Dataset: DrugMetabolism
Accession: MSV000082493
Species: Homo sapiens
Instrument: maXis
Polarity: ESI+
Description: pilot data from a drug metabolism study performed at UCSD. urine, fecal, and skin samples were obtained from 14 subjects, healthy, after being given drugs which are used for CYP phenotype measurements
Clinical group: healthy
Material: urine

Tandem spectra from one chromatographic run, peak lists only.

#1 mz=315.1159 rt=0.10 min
strong (>30%): 149.0583
medium (5-30%): 150.0602 173.9658
weak (<5%): 105.0259 256.9906

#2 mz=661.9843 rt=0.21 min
strong (>30%): 659.9865
medium (5-30%): 106.9476 122.9222 174.9372 226.9525 236.9072 242.9235 258.9009 272.9519 288.9171 304.8941 320.8683 341.9405 440.8656 462.8625 622.0244 661.9864
weak (<5%): 112.8908 290.9202 322.8533 324.8685 370.7907 402.9048 424.8950 528.8309

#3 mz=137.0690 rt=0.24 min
strong (>30%): 137.0687
weak (<5%): 94.0603 101.0172 126.0393

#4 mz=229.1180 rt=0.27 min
strong (>30%): 229.1182
medium (5-30%): 114.0628 118.0853 132.0631 181.9421 193.0073 213.0867
weak (<5%): 115.0602 130.0822 187.9598 188.8809 210.0194 210.0462

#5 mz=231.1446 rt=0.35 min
strong (>30%): 231.1456
weak (<5%): 84.0763 85.0797 86.0921 100.0722 114.0594 126.0564 126.1006 127.0841 128.0708 129.0862 130.0469 130.0826 130.1008 132.0634 142.9988 143.0926 143.9575 145.1323 168.1108 172.0894 174.1111 183.9726 185.1103 189.0571 189.1282 191.9446 196.0598 202.9379 212.0159 214.0724 214.1192 222.0293 225.1482 229.1524

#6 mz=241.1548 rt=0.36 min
strong (>30%): 241.1554
medium (5-30%): 109.0410 141.9547 166.0705 167.0072 168.0860 182.0760 183.0223 188.9262 190.9866 196.0799 197.0193 197.0976 222.0865
weak (<5%): 115.9428 141.0369 142.9254 169.0968 195.0676 213.0826 214.9648 224.9896 236.9696

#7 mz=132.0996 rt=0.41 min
strong (>30%): 86.0926 132.0981
medium (5-30%): 87.0976
weak (<5%): 86.0560

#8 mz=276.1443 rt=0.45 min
strong (>30%): 276.1463
medium (5-30%): 85.0224 87.0416 115.0353 217.0753
weak (<5%): 98.9882 103.0364 126.9691 156.0066 194.9194 199.0551 232.0661 232.1175 270.9288

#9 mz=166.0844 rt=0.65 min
strong (>30%): 120.0778 166.0864
medium (5-30%): 131.0476 149.0576
weak (<5%): 102.9649

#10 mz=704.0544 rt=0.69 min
strong (>30%): 644.0084 645.0112
medium (5-30%): 309.9161 392.8131 436.8261 450.8390 602.8928 603.0302 623.0200
weak (<5%): 259.0785 522.8776 562.7551 646.0156

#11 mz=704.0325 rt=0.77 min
strong (>30%): 644.0123
medium (5-30%): 83.0188 276.8369 298.0967 299.0703 318.8691 440.8846 485.8259 514.8307 576.2803 582.8331 601.3926 644.7683 645.0107 652.7316
weak (<5%): 557.7366 564.7079 601.8922 602.0206 685.0331

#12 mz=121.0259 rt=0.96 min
strong (>30%): 121.0262
weak (<5%): 97.9958 115.0062

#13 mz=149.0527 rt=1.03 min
strong (>30%): 102.0534 105.0316 132.0054

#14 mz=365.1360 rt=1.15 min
strong (>30%): 365.1393
medium (5-30%): 243.1028 282.8968 319.0062 322.8526 334.9086 342.8282
weak (<5%): 242.0038

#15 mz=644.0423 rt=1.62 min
strong (>30%): 374.9666 406.9537 408.8357 409.8132 432.7962 490.9576 494.7946 567.9494 602.0211 603.0270 606.8595 622.0166 631.0015 640.9945 641.4958

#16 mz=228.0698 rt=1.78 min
strong (>30%): 228.0691
medium (5-30%): 89.9372 126.0594 128.9458 141.9581 150.0514 152.0641 163.9387 181.0604 181.9143 186.0049 186.9747 187.9560 198.0710 204.1294 205.0034 206.9687 209.9826 211.9206 216.0504

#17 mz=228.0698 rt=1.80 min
strong (>30%): 228.0692
medium (5-30%): 146.9265 148.0360 150.0585 181.0679 186.9570 198.0735
weak (<5%): 131.9730 183.9990

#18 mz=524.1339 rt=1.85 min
strong (>30%): 184.0932 214.0525
medium (5-30%): 125.1298 164.0169 166.0854 167.0957 178.9973 182.0790 196.0414 207.1072 215.0532 216.0479 216.8911 311.0866 327.1854 344.8917 360.9479 361.8795 401.9028 406.9318 414.8095 418.9985 423.0356 423.4689 427.8742 454.8869 481.3228 498.9517 524.1414

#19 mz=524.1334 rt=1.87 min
strong (>30%): 214.0525 524.1277
medium (5-30%): 122.0590 152.0729 166.0132 167.0917 196.0471 214.0842 311.0898 312.9879 349.9074 387.8305
weak (<5%): 135.0596 185.0930 197.0406 213.7831 215.0477 290.9385 297.0902 364.9591 401.4869 430.0729 442.8546

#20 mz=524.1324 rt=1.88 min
strong (>30%): 214.0540
medium (5-30%): 136.0524 152.0690 167.0918 168.0918 184.0954 215.0569 216.0455 222.0191 268.8969 311.0897 506.1175 524.1353
weak (<5%): 182.0806 213.9465 320.8703 375.0061 393.8749 408.8482 411.9797 475.9814 489.1385 507.2310 511.7442

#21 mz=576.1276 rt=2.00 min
strong (>30%): 236.0250 397.0695 415.0810
medium (5-30%): 174.0197 180.1299 192.0378 202.0374 210.0372 224.0310 254.0326 272.0434 273.0513 320.0160 327.0989 355.0923 355.9258 355.9791 356.0034 371.0842 379.0501 389.9493 395.9719 398.0800 399.0638 416.0475 416.0862 419.0464 421.0569 433.0953 445.9224 476.9418 508.1287 511.9235 532.9939 538.9755 574.2632

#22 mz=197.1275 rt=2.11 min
strong (>30%): 197.1268
medium (5-30%): 131.0000 136.0750 139.0359 141.1419 154.0714 154.9409 163.1122 169.1301 174.9755 190.9877

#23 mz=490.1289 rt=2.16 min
strong (>30%): 314.0969 490.1321
medium (5-30%): 228.0638 255.0454 255.0888 260.0854 263.0943 266.1314 287.1070 288.0835 297.0554 315.0923 321.0744 339.0703 362.8962 376.1134 404.8178 405.0230 410.0456 434.1817 435.9983 439.0064 443.1070 469.0459 471.1476 479.1928 487.5453

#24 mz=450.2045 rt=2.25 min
strong (>30%): 450.2104
medium (5-30%): 216.0990 257.1521 273.1162 274.1796 274.2095 275.1810 276.1838 292.8929 362.9411 409.9707
weak (<5%): 267.0574 292.0781 383.8330 416.9198

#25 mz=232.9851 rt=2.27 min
strong (>30%): 232.9890
medium (5-30%): 110.9874 122.0236 139.0703 153.0273 163.0057 173.0569 208.9493 211.9397 220.0018

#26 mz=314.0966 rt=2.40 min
strong (>30%): 149.0576 314.0967
medium (5-30%): 150.0630 209.0842 266.1039
weak (<5%): 151.1113 166.0205 266.8797 299.0733

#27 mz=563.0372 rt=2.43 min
strong (>30%): 293.0150
medium (5-30%): 83.0170 199.0660 212.0526 256.0650 274.9343 280.8484 288.0751 288.1599 293.0562 293.2085 294.0253 295.0120 296.2459 308.9824 326.9931 337.0983 341.9458 366.1401 398.8142 405.9632 418.4344 422.9418 424.3080 438.9129 451.0142 478.9456 516.9252 561.0698

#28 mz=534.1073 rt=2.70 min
strong (>30%): 340.0618 534.1083
medium (5-30%): 150.0919 219.0158 234.0487 272.8434 273.0609 277.0298 286.0668 297.0990 310.0573 311.0093 312.0742 312.8176 313.0563 327.0645 329.0690 339.1101 342.0618 343.0591 344.0771 358.0714 358.9062 359.0760 361.0750 372.8689 374.9861 377.9278 422.4184 432.9168 434.0804 435.8913 442.9728 453.8826 454.9906 488.9341

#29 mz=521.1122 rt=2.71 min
strong (>30%): 521.1093
medium (5-30%): 282.0577 343.0835 345.0786 346.0840 347.0720 437.4629 518.1095
weak (<5%): 83.0185 175.0229 203.0673 250.9384 309.0549 311.0843 316.8911 319.0804 327.0582 344.0924 361.0959 377.7762 378.8534 416.1308 418.3032 425.1207 432.0775 442.9964 456.9902 468.0230 478.9030 480.0384 519.1248

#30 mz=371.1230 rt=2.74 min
strong (>30%): 190.0826 221.0299 371.1238
medium (5-30%): 136.1151 159.0896 173.0819 186.0214 188.0440 191.0822 204.0278 205.0265 220.0347 222.0580 223.0341 224.0425 235.0600 265.7060 284.9182 286.0582 290.9723 298.1253 308.9959 309.1804 311.1159 313.1263 328.9957 353.1099 356.0757 360.0328 369.1515 369.2882

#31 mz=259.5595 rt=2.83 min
strong (>30%): 85.0257 113.0215 131.0362 159.0258 235.0826
medium (5-30%): 84.9988 111.0444 117.0159 154.9694 156.9704 194.0451 194.9747 199.1086 201.1299 234.0710 239.0225 250.0412 252.9438

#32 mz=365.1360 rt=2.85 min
strong (>30%): 365.1374
medium (5-30%): 120.0746 138.0193 149.0653 150.0761 154.0904 166.0811 168.1039 214.0565 252.9250 259.9527 299.9787 334.1964 363.2775
weak (<5%): 118.0588 132.9875 152.0761 167.0828 185.0958 225.1548 229.0836 269.1740 286.1570 301.1671 305.0013 339.2077 341.2385

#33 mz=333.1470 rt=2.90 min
strong (>30%): 149.0560 331.1316 333.1458
medium (5-30%): 111.1132 123.0400 136.0702 147.1127 152.0825 161.0612 167.0320 182.0352 182.0580 184.0621 185.1224 193.8965 196.9218 232.9228 255.0188 255.9513 259.0877 273.1646 275.0711 276.0963 285.1399 291.1260 295.1603 298.1555 298.9426 299.1722 300.0567 308.2106 316.0929 331.2104
weak (<5%): 150.0599 150.0881 300.1735

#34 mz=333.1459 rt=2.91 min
strong (>30%): 149.0568 331.1281 333.1457
medium (5-30%): 120.0816 150.0876 182.0630 291.1284 298.1532 316.1062 331.2094 331.2318
weak (<5%): 134.9996 159.0805 269.1801 271.2097 313.1678 330.2617

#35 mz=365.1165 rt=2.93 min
strong (>30%): 136.0728 150.0905 151.0917 182.0488 184.0589 211.0611 218.8765 219.0727 225.1223 229.1217 247.0443 249.0995 264.9421 269.1863 278.8967 300.1722 301.2296 303.1528 330.0345 334.1057 339.9543 343.9402

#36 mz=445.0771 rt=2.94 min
strong (>30%): 182.0626 365.1184
medium (5-30%): 83.0195 147.1174 151.0975 152.0900 164.9221 173.1276 180.8944 184.0376 191.1024 206.1572 215.1443 235.1709 242.1319 267.1598 267.1872 285.1397 294.8372 300.1649 302.9082 303.0430 311.1576 315.0981 320.1120 322.9620 329.0999 330.1039 344.2116 356.1233 358.8668 366.1274 367.1104 385.1150 420.1868 425.1670

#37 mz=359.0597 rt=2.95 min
strong (>30%): 359.0599
medium (5-30%): 297.0579 315.0815
weak (<5%): 103.0453 123.0239 137.1187 151.0937 163.0774 165.1111 220.1030 221.0622 230.1091 230.8649 235.0783 238.9880 246.0448 247.0333 256.9763 265.0547 273.0569 275.0603 287.0721 298.0692 298.9940 299.0462 302.1492 316.1096 317.0605 318.0679 318.9448 323.0427 325.0418 328.7334 344.0827 349.0140 352.0791

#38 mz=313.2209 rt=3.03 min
strong (>30%): 85.0261 123.1146 149.0572 253.1444 311.1950 313.2220
medium (5-30%): 81.0668 85.0098 105.0303 144.1010 150.0640 150.0720 151.1043 152.1163 157.0471 158.0495 172.9831 173.1410 179.0037 212.9993 237.0948 240.0789 244.9764 252.1230 253.7632 255.0594 255.2081 287.0547 288.9327 291.3650 295.2027 296.9745 310.0661 311.2568

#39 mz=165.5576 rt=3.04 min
strong (>30%): 84.9588 102.0689 105.0297 117.0546 125.0541 126.0625 138.0720 143.0797 144.0730 147.0666 148.0745 155.0349 155.0543 156.0534
medium (5-30%): 99.0428 125.9841 134.0567 145.0471 163.9956

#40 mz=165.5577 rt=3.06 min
strong (>30%): 100.0589 125.9859 136.0427 138.0669 148.0726 155.0557 157.0534
medium (5-30%): 95.0795 103.0263
